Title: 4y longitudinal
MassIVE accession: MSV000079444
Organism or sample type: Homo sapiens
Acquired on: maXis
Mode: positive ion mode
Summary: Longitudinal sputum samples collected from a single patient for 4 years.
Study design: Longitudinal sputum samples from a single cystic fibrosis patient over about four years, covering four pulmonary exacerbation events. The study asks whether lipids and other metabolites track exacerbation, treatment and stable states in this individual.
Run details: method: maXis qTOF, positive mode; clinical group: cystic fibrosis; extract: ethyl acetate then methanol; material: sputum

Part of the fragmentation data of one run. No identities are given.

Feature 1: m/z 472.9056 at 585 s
116.0557,"43"
129.9878,"59"
135.0016,"100"
158.9660,"73"
200.9529,"90"
202.9854,"44"
226.9531,"42"
270.9802,"43"
291.1667,"45"
296.2076,"42"
307.1233,"59"
308.1181,"59"
348.8992,"50"
471.3282,"48"

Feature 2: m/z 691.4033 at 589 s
136.1168,"10"
137.0401,"11"
200.9568,"12"
216.9235,"10"
226.9553,"14"
228.9543,"10"
239.1967,"10"
253.1058,"13"
257.8903,"12"
276.9326,"11"
370.8816,"10"
466.5652,"14"
689.4959,"10"
691.4070,"100"

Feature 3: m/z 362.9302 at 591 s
90.9752,"16"
144.9322,"28"
158.9653,"100"
162.0674,"19"
203.0477,"49"
295.1057,"9"
319.1567,"28"
352.1408,"34"
361.2405,"30"

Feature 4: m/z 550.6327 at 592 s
135.0878,"7"
142.9408,"7"
150.1317,"10"
226.9561,"11"
230.9280,"7"
236.1714,"8"
254.2692,"10"
270.2698,"7"
311.2913,"7"
392.8961,"8"
477.7705,"8"
489.8083,"9"
548.1915,"7"
550.6320,"100"

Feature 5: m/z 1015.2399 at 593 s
135.0045,"42"
200.9489,"45"
362.9333,"42"
540.8983,"55"
714.7923,"45"
743.1733,"40"
790.5872,"41"
808.5934,"94"
808.7651,"44"
810.6035,"100"
811.6216,"65"
834.5555,"44"
876.5546,"64"
917.2708,"61"

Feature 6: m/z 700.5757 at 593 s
184.0748,"77"
226.9543,"52"
252.2705,"19"
264.2708,"100"
265.2737,"25"
266.2904,"16"
279.2693,"17"
282.2764,"19"
337.2761,"38"
339.2912,"82"
362.9309,"19"
364.2620,"34"
504.5178,"18"
520.5128,"37"

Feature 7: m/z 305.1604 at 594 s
150.1317,"44"
212.2397,"67"
245.1118,"33"
249.1132,"32"
303.1947,"35"
305.1605,"100"

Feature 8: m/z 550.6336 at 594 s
142.9361,"8"
150.1243,"9"
158.9635,"11"
214.9727,"11"
262.9099,"9"
282.3172,"12"
290.2607,"10"
293.0239,"11"
308.9081,"10"
334.1952,"11"
370.8816,"9"
389.2320,"8"
436.8220,"8"
550.6317,"100"

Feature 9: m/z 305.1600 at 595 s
91.0556,"51"
134.0950,"17"
212.2385,"23"
213.2430,"32"
303.1497,"34"
303.1844,"20"
305.1577,"100"

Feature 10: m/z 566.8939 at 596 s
146.9783,"9"
150.1341,"9"
158.9659,"47"
186.1062,"8"
226.9531,"100"
227.9625,"8"
228.9663,"12"
281.2815,"8"
310.3194,"22"
322.8687,"8"
373.1771,"11"
433.1941,"8"
466.5271,"11"
564.3381,"10"

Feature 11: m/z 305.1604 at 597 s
91.0493,"42"
110.0966,"40"
134.0950,"60"
151.0769,"58"
212.2370,"100"
213.2458,"67"
276.1416,"49"
291.1837,"35"
303.1844,"37"

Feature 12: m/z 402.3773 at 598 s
105.0734,"20"
119.0845,"9"
123.0820,"9"
124.0864,"10"
129.9880,"11"
132.0824,"23"
136.1145,"13"
137.0728,"10"
149.0801,"12"
150.0949,"100"
151.0955,"23"
315.1658,"11"
400.3143,"12"
402.3742,"43"

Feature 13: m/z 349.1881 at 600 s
184.0728,"28"
264.2702,"18"
302.1526,"21"
316.1240,"35"
349.1848,"100"

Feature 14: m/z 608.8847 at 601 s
90.9790,"25"
129.9901,"23"
158.9635,"38"
200.9525,"100"
226.9561,"30"
228.9603,"19"
250.1666,"25"
263.1293,"22"
265.9649,"26"
270.9753,"27"
336.9312,"24"
336.9696,"20"
568.4303,"21"
578.3378,"22"

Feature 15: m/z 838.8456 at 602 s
226.9578,"26"
430.9178,"72"
498.9078,"78"
566.8839,"100"
634.9003,"68"
702.8633,"38"
752.8402,"28"
766.5874,"48"
767.5876,"43"
796.1255,"31"
835.6059,"88"
836.5466,"46"
836.6298,"36"
836.6412,"45"

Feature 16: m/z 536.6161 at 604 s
128.9506,"12"
129.9923,"15"
158.9635,"16"
159.9637,"9"
226.9545,"11"
242.9201,"9"
265.9701,"9"
270.3254,"10"
285.3079,"12"
370.8777,"11"
393.2591,"11"
500.8416,"11"
534.3337,"12"
536.6112,"100"

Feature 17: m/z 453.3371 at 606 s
156.9898,"12"
162.9452,"11"
186.9162,"12"
187.0371,"100"
188.0415,"21"
205.0462,"15"
242.2877,"14"
251.1529,"15"
263.1648,"14"
408.2266,"11"
411.3085,"11"
411.3368,"11"
451.2142,"14"
451.2499,"14"

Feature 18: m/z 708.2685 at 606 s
133.0920,"11"
184.0800,"12"
226.9522,"34"
232.9010,"11"
256.9642,"13"
295.9542,"15"
341.2906,"11"
368.8835,"12"
422.8472,"12"
542.5446,"13"
667.2448,"100"
668.2558,"56"
669.2417,"49"
670.2326,"14"

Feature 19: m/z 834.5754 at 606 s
151.1307,"27"
207.9990,"55"
226.9517,"100"
361.2734,"63"
362.9311,"36"
430.9122,"38"
649.5598,"32"
684.7955,"31"
766.5770,"63"
768.5458,"33"
768.5937,"32"
775.5329,"34"
776.6120,"29"
832.5875,"28"

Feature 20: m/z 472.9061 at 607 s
114.0958,"28"
130.9926,"37"
132.9932,"34"
135.0046,"21"
158.9685,"23"
167.0739,"25"
174.9989,"27"
200.9542,"100"
225.0741,"21"
279.2159,"19"
330.8889,"20"
470.4126,"34"
470.4471,"20"
471.3612,"26"

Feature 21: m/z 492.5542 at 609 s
138.0578,"13"
198.1909,"11"
218.9448,"10"
222.9074,"11"
226.9485,"12"
242.2856,"12"
242.9108,"10"
251.1245,"14"
312.8734,"10"
348.9029,"11"
354.8612,"14"
427.3403,"12"
490.5293,"16"
492.5534,"100"

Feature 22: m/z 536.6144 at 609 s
129.9887,"14"
158.9646,"11"
162.8817,"17"
162.9401,"11"
222.1249,"14"
226.9510,"15"
238.1206,"11"
262.9195,"12"
265.9552,"12"
282.3105,"11"
284.2969,"13"
500.2004,"13"
533.2761,"11"
536.6138,"100"

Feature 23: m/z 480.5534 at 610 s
122.9517,"9"
124.0509,"12"
130.1580,"8"
150.1243,"9"
196.2094,"9"
228.2682,"10"
240.9235,"8"
270.3156,"9"
315.0704,"8"
343.1314,"9"
344.2235,"10"
391.1780,"10"
394.8275,"8"
480.5581,"100"

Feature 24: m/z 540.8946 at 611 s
129.9889,"11"
135.0054,"11"
158.9643,"33"
185.9895,"14"
196.1146,"11"
200.9531,"100"
201.9557,"16"
226.9559,"14"
232.9193,"13"
250.2556,"14"
271.9804,"11"
480.3057,"14"
537.6173,"13"
538.6197,"33"

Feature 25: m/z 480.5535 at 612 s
158.9710,"6"
162.9426,"6"
222.9176,"7"
226.9591,"5"
242.2877,"7"
270.3058,"6"
275.0843,"5"
275.1668,"5"
343.1241,"6"
357.1367,"5"
438.1999,"5"
478.3320,"5"
478.5432,"5"
480.5540,"100"

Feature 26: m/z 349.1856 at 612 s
130.8924,"3"
179.1274,"26"
184.0674,"28"
262.2522,"29"
263.2488,"22"
278.1295,"24"
308.3452,"28"
310.2142,"34"
319.1602,"17"
321.1508,"22"
347.3359,"31"
349.1871,"100"

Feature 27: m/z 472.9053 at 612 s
135.0039,"39"
161.0252,"23"
167.0687,"27"
200.9545,"100"
265.9634,"27"
268.9496,"20"
300.8877,"21"
301.8793,"20"
336.9283,"30"
361.2065,"23"
431.3611,"22"
434.2759,"20"
470.3361,"20"
471.3312,"36"

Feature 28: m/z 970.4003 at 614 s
265.9649,"47"
270.9901,"48"
299.9529,"44"
465.2169,"45"
606.8912,"47"
661.1555,"54"
667.2388,"89"
668.2490,"98"
668.7460,"73"
669.2452,"96"
808.6083,"44"
832.6314,"53"
834.5715,"100"
835.5843,"51"

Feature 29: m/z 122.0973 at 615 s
106.0677,"100"
107.0737,"59"
108.0658,"32"
120.0790,"42"
122.0980,"78"

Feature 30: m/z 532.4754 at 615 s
134.9953,"9"
158.9722,"12"
190.9181,"12"
200.9574,"15"
226.9591,"14"
240.9142,"13"
307.1686,"11"
327.2498,"10"
330.8962,"9"
332.1354,"12"
388.8630,"13"
512.5248,"12"
530.4172,"9"
532.4730,"100"

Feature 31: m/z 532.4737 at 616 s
115.0267,"27"
141.1453,"25"
157.0796,"27"
158.9671,"24"
159.9662,"30"
162.9350,"26"
226.9541,"43"
240.9235,"33"
259.8852,"27"
270.9770,"24"
381.7998,"30"
526.8293,"23"
529.4546,"31"
532.4807,"100"

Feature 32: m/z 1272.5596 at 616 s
381.2983,"86"
606.5089,"73"
744.3511,"57"
794.6100,"100"
953.6450,"57"
970.4475,"62"
1034.6261,"79"
1035.1766,"57"
1129.2826,"65"
1136.4635,"64"
1143.1759,"60"
1189.6515,"68"
1200.1841,"83"
1227.6354,"68"

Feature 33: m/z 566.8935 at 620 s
90.9783,"11"
129.9895,"8"
146.9783,"10"
150.1268,"10"
158.9654,"55"
226.9540,"100"
227.9598,"11"
291.1973,"9"
310.3124,"17"
362.9333,"8"
478.5495,"9"
497.3558,"9"
525.2266,"10"
533.8829,"9"

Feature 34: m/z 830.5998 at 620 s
107.0565,"9"
135.1052,"9"
150.1288,"100"
151.1348,"17"
200.9518,"13"
226.9542,"24"
497.3521,"9"
512.8988,"11"
608.8196,"10"
708.4875,"9"
773.5200,"20"
774.5424,"14"
810.6207,"12"
828.6174,"11"

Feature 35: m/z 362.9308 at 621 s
90.9781,"83"
158.9673,"74"
159.0463,"33"
226.9538,"100"
228.1023,"36"
242.0554,"33"
295.1844,"38"
336.1664,"32"
359.2536,"17"
361.1838,"16"
361.2708,"41"

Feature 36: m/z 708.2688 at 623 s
158.9655,"17"
184.0708,"42"
185.0792,"12"
200.9546,"12"
226.9480,"21"
294.9485,"12"
405.9378,"13"
412.8518,"13"
501.8130,"14"
641.4745,"23"
651.3668,"13"
667.2490,"100"
668.2441,"16"
669.2441,"26"

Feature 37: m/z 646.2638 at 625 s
107.0895,"14"
107.9666,"15"
150.1308,"16"
226.9548,"18"
258.1716,"15"
265.9617,"15"
276.0424,"14"
309.9934,"17"
339.3008,"16"
377.0664,"14"
420.8688,"16"
490.4075,"15"
642.9119,"15"
646.2638,"100"

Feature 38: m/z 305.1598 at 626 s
91.0550,"40"
92.0605,"38"
158.0940,"40"
179.1061,"41"
212.2399,"57"
213.2400,"28"
214.2380,"47"
303.1393,"34"
305.1637,"100"

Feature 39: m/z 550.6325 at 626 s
98.9919,"6"
158.9635,"4"
162.9477,"4"
225.1368,"4"
255.1236,"4"
282.3172,"12"
311.3088,"4"
413.2684,"4"
415.2776,"3"
423.1829,"5"
431.2908,"4"
466.5271,"3"
548.5037,"4"
550.6348,"100"

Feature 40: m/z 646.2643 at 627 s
184.0728,"31"
239.9689,"32"
242.9341,"32"
311.1333,"29"
318.2826,"32"
330.8805,"31"
362.9371,"28"
375.9503,"40"
466.8644,"28"
520.5897,"30"
561.8539,"31"
579.5142,"29"
644.0276,"28"
646.2646,"100"

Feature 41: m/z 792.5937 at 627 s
146.9855,"61"
184.0756,"98"
186.0519,"25"
186.0805,"23"
202.9995,"23"
605.5585,"38"
606.5547,"28"
723.5388,"30"
733.5168,"60"
735.5345,"34"
749.5058,"23"
789.6082,"23"
790.5320,"47"
792.5977,"100"

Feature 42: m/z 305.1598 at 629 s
91.0569,"32"
131.0838,"32"
212.2431,"79"
213.2399,"40"
289.1733,"25"
305.1588,"100"

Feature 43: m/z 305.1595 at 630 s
91.0549,"51"
134.0973,"57"
135.9009,"30"
188.1044,"66"
212.2387,"100"
213.2400,"42"
249.1226,"55"
261.1476,"38"
276.1680,"57"
289.1665,"23"
290.1730,"56"
303.1393,"55"

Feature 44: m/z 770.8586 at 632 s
145.9955,"9"
158.9639,"21"
164.0094,"27"
184.0753,"100"
185.0826,"11"
195.0125,"8"
226.9518,"64"
362.9280,"25"
430.9158,"10"
628.5323,"11"
709.4985,"12"
725.5087,"11"
727.5152,"12"
768.5593,"28"

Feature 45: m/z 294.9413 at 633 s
90.9847,"43"
147.0965,"27"
158.9711,"100"

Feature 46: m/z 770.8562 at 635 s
164.0090,"14"
184.0745,"100"
185.0760,"7"
226.9531,"37"
362.9292,"18"
430.9202,"26"
431.9275,"7"
613.6218,"6"
629.5508,"8"
631.5786,"6"
709.5344,"8"
710.5259,"6"
767.5726,"7"
768.5610,"7"

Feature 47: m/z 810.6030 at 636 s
146.9841,"32"
150.1307,"23"
184.0745,"100"
185.0769,"21"
362.9288,"24"
401.9464,"13"
404.9319,"13"
625.5172,"22"
638.8913,"15"
749.5226,"16"
751.1974,"13"
792.6141,"20"
808.5766,"58"
810.6093,"63"

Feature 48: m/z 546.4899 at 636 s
137.1170,"25"
158.9685,"26"
219.0715,"33"
235.1327,"26"
270.2829,"24"
275.2097,"25"
281.0979,"30"
320.8585,"25"
362.8651,"27"
408.8957,"23"
413.0014,"27"
422.8513,"27"
544.4840,"24"
546.4908,"100"

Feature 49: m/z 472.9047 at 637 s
116.0557,"17"
129.9876,"19"
135.0055,"38"
158.9662,"15"
193.0829,"20"
200.9553,"100"
226.9516,"30"
252.1726,"17"
270.9792,"47"
336.9331,"16"
387.2008,"15"
424.0349,"18"
470.2831,"21"
471.3342,"16"

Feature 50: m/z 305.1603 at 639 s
91.0550,"27"
136.1098,"35"
158.0990,"42"
203.0336,"42"
212.2394,"74"
213.2546,"43"
214.9086,"10"
258.0629,"4"
276.1680,"23"
288.1589,"28"
305.1583,"100"

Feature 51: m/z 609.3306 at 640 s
137.1310,"16"
197.9739,"18"
200.9543,"58"
226.9546,"46"
267.9843,"15"
270.9722,"20"
305.9490,"14"
307.1547,"17"
336.9316,"20"
340.8937,"19"
482.3491,"15"
538.2697,"14"
577.3906,"17"
609.3339,"100"

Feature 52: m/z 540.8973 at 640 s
129.9860,"26"
135.0038,"75"
158.9660,"34"
168.1045,"32"
197.9782,"30"
200.9532,"100"
202.9939,"32"
226.9549,"54"
268.3004,"36"
270.9820,"29"
311.1614,"30"
358.1567,"26"
537.6214,"27"
539.3969,"28"

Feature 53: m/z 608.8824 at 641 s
135.0037,"23"
158.9675,"18"
161.0151,"17"
200.9533,"100"
226.9524,"24"
265.9599,"25"
268.3004,"18"
334.0278,"19"
336.9329,"41"
369.2315,"18"
538.4128,"19"
547.3577,"18"
605.3282,"18"
607.3816,"20"

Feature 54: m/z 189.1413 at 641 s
104.0468,"16"
108.0824,"22"
134.0993,"56"
135.0993,"16"
145.0879,"17"
146.0971,"16"
149.1208,"100"
150.1268,"36"
159.0890,"19"
160.1098,"16"
172.1017,"22"
173.1084,"20"
173.1293,"24"
176.1433,"17"

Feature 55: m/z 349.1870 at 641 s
123.0908,"31"
128.9574,"28"
129.9878,"14"
247.1539,"19"
267.9550,"2"
291.1226,"16"
293.1329,"10"
336.1736,"9"
347.2024,"17"
349.1912,"100"

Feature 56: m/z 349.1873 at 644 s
230.4474,"28"
349.1842,"100"

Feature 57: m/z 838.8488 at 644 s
158.9635,"30"
184.0755,"32"
210.1879,"24"
226.9545,"63"
294.9346,"42"
362.9313,"100"
363.2822,"16"
430.9179,"89"
465.2513,"16"
498.9060,"22"
635.7160,"17"
768.5767,"16"
773.5122,"17"
836.6079,"22"

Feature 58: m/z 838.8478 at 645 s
225.1010,"21"
226.9532,"61"
257.2259,"19"
294.9400,"26"
361.2806,"20"
362.9287,"76"
363.9273,"19"
430.9172,"100"
498.9062,"30"
598.4243,"18"
694.8104,"20"
768.6024,"19"
776.5484,"18"
836.6040,"35"

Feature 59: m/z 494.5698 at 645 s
158.9622,"5"
215.2471,"6"
221.0821,"6"
242.2877,"7"
256.3043,"5"
352.1110,"6"
359.1216,"7"
382.3094,"7"
455.3284,"7"
457.3478,"5"
474.4832,"7"
491.2894,"7"
492.5588,"8"
494.5688,"100"

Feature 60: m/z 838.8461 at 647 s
135.0022,"12"
184.0782,"13"
226.9557,"43"
294.9430,"17"
362.9268,"38"
430.9151,"100"
432.9208,"13"
474.3835,"12"
498.9113,"31"
566.8981,"12"
575.3408,"11"
767.5849,"14"
835.5250,"21"
835.6459,"12"

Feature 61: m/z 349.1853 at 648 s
165.0836,"14"
216.0421,"12"
220.2070,"16"
331.1895,"15"
336.1664,"9"
347.1653,"15"
349.1862,"100"

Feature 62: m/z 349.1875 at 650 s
142.9575,"14"
150.1390,"19"
173.7977,"15"
184.0701,"22"
184.0890,"21"
220.1568,"7"
291.2313,"10"
293.1499,"28"
316.2018,"18"
320.1245,"13"
320.8371,"3"
336.1517,"14"
347.2469,"10"
349.1845,"100"

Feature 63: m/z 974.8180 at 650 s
226.9547,"67"
268.1049,"31"
362.9192,"41"
430.9168,"87"
432.9084,"33"
460.9343,"34"
498.9009,"100"
566.8934,"75"
634.8747,"42"
702.9155,"34"
744.9268,"34"
785.5700,"31"
878.6221,"34"
894.7828,"30"

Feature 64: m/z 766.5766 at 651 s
146.9807,"20"
158.9670,"26"
164.0112,"75"
184.0764,"81"
200.9574,"18"
226.9496,"100"
243.9395,"21"
253.0108,"27"
292.1762,"19"
362.9306,"56"
430.9155,"24"
707.5186,"20"
725.5214,"24"
766.5808,"38"

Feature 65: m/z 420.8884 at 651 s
137.0588,"47"
150.9741,"43"
158.9655,"100"
179.0715,"36"
214.9611,"33"
216.9264,"64"
218.0828,"29"
218.9242,"40"
219.0774,"40"
283.9715,"31"
296.0398,"30"
311.1298,"37"
345.9538,"36"
346.1685,"33"

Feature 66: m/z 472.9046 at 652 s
129.9861,"20"
132.9864,"22"
134.9999,"81"
141.9622,"19"
158.9617,"22"
172.1174,"22"
200.9550,"100"
201.0928,"23"
226.9561,"36"
265.9617,"20"
348.9066,"19"
471.2849,"18"
471.3306,"19"
471.3607,"23"

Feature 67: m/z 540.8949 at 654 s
95.0829,"23"
129.9855,"22"
132.9864,"22"
135.0049,"48"
151.0402,"24"
158.9648,"52"
163.0011,"31"
200.9535,"100"
226.9543,"37"
254.2773,"25"
255.9507,"26"
264.2717,"33"
282.2704,"25"
340.9084,"24"

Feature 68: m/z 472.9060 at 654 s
129.9855,"28"
135.0058,"100"
158.9685,"21"
172.1200,"19"
186.1850,"35"
198.9733,"19"
200.9531,"44"
226.9561,"46"
237.0806,"26"
259.1158,"22"
302.2287,"25"
330.8925,"22"
395.3022,"29"
471.3220,"58"

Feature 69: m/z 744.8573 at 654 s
129.9878,"15"
151.9784,"15"
158.9645,"15"
184.0757,"100"
200.9547,"52"
226.9541,"72"
265.9665,"49"
270.9821,"20"
308.3152,"16"
336.9279,"52"
337.9326,"19"
362.9264,"18"
605.5526,"81"
606.5600,"38"

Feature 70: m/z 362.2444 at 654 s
90.9746,"16"
158.9656,"39"
159.9662,"16"
214.1419,"8"
226.1233,"13"
226.9536,"32"
230.0608,"15"
232.0574,"10"
238.1452,"16"
240.0562,"13"
249.1101,"13"
287.2137,"11"
292.1966,"15"
362.2436,"100"

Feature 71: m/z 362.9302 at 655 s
90.9771,"20"
91.0569,"25"
158.9653,"100"
159.0011,"26"
176.9816,"3"
215.0690,"22"
226.9547,"35"
227.9556,"17"
242.0585,"23"
261.0094,"16"
269.3120,"20"
289.1665,"9"
300.8773,"17"
360.2464,"13"

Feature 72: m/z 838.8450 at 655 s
135.0045,"29"
147.9837,"18"
159.1116,"19"
184.0728,"18"
226.9536,"87"
362.9288,"100"
376.4058,"19"
430.9209,"78"
432.9185,"20"
437.1839,"18"
498.9048,"44"
566.8879,"25"
774.5555,"29"
836.0396,"17"

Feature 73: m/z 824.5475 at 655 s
132.9956,"39"
176.0615,"36"
184.0747,"78"
200.9518,"36"
216.9205,"46"
226.9552,"100"
336.9367,"37"
362.9438,"38"
430.9121,"66"
616.8403,"46"
756.5442,"54"
756.5696,"56"
757.5558,"58"
824.5588,"45"

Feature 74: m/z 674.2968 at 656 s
129.9855,"23"
135.0045,"21"
158.9646,"17"
200.9532,"100"
226.9553,"36"
242.9294,"17"
265.9613,"54"
294.9382,"19"
336.9326,"37"
348.3046,"23"
446.9208,"17"
670.7699,"20"
672.6301,"30"
674.2936,"40"

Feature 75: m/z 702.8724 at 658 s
95.0848,"9"
158.9653,"17"
184.0737,"26"
193.0829,"9"
226.9532,"100"
279.2740,"8"
294.9446,"21"
339.2904,"21"
362.9297,"51"
364.2673,"13"
430.9119,"13"
661.4418,"15"
699.6014,"14"
699.6398,"8"

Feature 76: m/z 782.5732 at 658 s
122.0948,"13"
146.9825,"47"
184.0743,"51"
226.9540,"21"
356.1032,"13"
389.3046,"38"
599.5051,"20"
600.4898,"31"
601.5182,"19"
624.8339,"13"
723.4930,"31"
724.5045,"45"
725.4994,"18"
782.5724,"100"

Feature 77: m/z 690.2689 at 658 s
150.1292,"24"
200.9575,"30"
216.9235,"54"
218.9213,"23"
226.9517,"100"
270.9770,"24"
285.9268,"25"
294.9450,"30"
362.9329,"28"
517.3661,"26"
577.4097,"24"
619.5288,"41"
687.4497,"38"
688.6319,"50"

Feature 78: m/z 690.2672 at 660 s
123.0422,"33"
129.9878,"34"
197.9791,"35"
200.9514,"33"
216.9278,"50"
226.9512,"99"
242.9336,"35"
281.9394,"38"
284.9046,"67"
494.5717,"69"
560.5103,"42"
592.8580,"44"
619.5370,"100"
620.5424,"78"

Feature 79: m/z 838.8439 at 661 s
158.9660,"22"
226.9538,"37"
294.9436,"15"
358.1530,"10"
362.9276,"39"
363.9273,"12"
430.9157,"100"
430.9891,"10"
431.9242,"10"
494.5663,"10"
499.9072,"10"
560.5244,"13"
566.9133,"13"
771.5374,"11"

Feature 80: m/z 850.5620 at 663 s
151.1331,"21"
184.0775,"40"
189.1431,"25"
226.9565,"51"
266.9623,"23"
366.9138,"23"
576.4728,"22"
579.9136,"22"
779.5128,"22"
782.5699,"100"
783.5876,"57"
843.8030,"22"
846.6555,"24"
847.6451,"26"

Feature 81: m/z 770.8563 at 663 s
164.0070,"19"
184.0733,"53"
185.0795,"18"
226.9541,"100"
294.9417,"25"
296.9445,"11"
362.9312,"92"
363.9290,"15"
430.9164,"43"
605.5600,"15"
631.5679,"13"
710.5129,"12"
725.5063,"14"
768.5521,"14"

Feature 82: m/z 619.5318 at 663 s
226.9489,"17"
239.9606,"16"
254.2755,"20"
265.9668,"14"
282.3170,"15"
325.0645,"14"
354.8987,"17"
503.4282,"15"
532.7936,"17"
560.5103,"16"
586.8547,"20"
617.1546,"15"
617.4656,"28"
619.5314,"100"

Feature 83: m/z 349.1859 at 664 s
123.0378,"15"
184.0831,"42"
233.1410,"16"
233.8587,"3"
269.0475,"14"
283.1437,"19"
293.8796,"30"
304.1936,"24"
347.2024,"18"
347.2543,"22"
349.1893,"100"

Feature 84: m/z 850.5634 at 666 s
158.9668,"54"
226.9539,"74"
270.9737,"40"
404.9169,"45"
495.1081,"43"
521.2938,"45"
644.8157,"50"
650.9351,"44"
692.8469,"41"
715.8994,"41"
723.5108,"52"
782.5690,"100"
783.5762,"87"
784.5785,"45"

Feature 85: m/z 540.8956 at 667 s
123.0444,"19"
158.9673,"25"
200.9549,"100"
201.9545,"21"
203.0251,"20"
251.0929,"21"
264.2669,"22"
265.9682,"39"
268.3004,"21"
282.3038,"22"
289.1158,"26"
322.1645,"21"
538.5962,"30"
538.6299,"20"

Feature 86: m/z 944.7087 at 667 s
135.0022,"28"
158.9660,"67"
226.9527,"94"
294.9416,"27"
430.9249,"38"
566.9082,"29"
584.5972,"30"
602.5841,"100"
603.5981,"64"
604.5919,"35"
620.5345,"28"
692.8235,"39"
744.8019,"27"
796.7770,"31"

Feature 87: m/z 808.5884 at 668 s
150.1274,"31"
158.9604,"18"
184.0800,"49"
185.0895,"18"
226.8422,"25"
226.9562,"25"
472.9084,"23"
494.5739,"31"
668.8538,"19"
723.5396,"20"
741.5466,"23"
744.8127,"19"
753.3263,"22"
808.5846,"100"

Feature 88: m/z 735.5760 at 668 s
122.9208,"6"
184.0749,"100"
185.0771,"12"
185.1084,"7"
200.9561,"8"
226.9543,"18"
307.3047,"7"
336.9312,"7"
378.2885,"6"
422.9332,"7"
494.5667,"9"
557.8184,"6"
732.6205,"8"
735.5817,"9"

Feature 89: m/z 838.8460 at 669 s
158.9648,"22"
174.9567,"15"
200.9574,"12"
226.9525,"61"
294.9401,"36"
362.9286,"80"
430.9176,"100"
431.9166,"17"
498.9080,"33"
499.8971,"13"
590.5101,"15"
655.5843,"15"
767.5922,"21"
770.5261,"18"

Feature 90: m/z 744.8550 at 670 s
184.0749,"100"
185.0787,"42"
200.9534,"74"
226.9515,"43"
242.9201,"25"
265.9622,"29"
270.9778,"24"
336.9302,"62"
388.2667,"24"
404.9167,"33"
577.7732,"25"
605.5533,"81"
606.5602,"33"
744.8444,"22"

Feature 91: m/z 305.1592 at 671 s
91.0579,"94"
123.0864,"44"
209.9312,"6"
212.2354,"100"
223.7444,"32"
275.1552,"38"
276.1581,"54"
305.1594,"98"
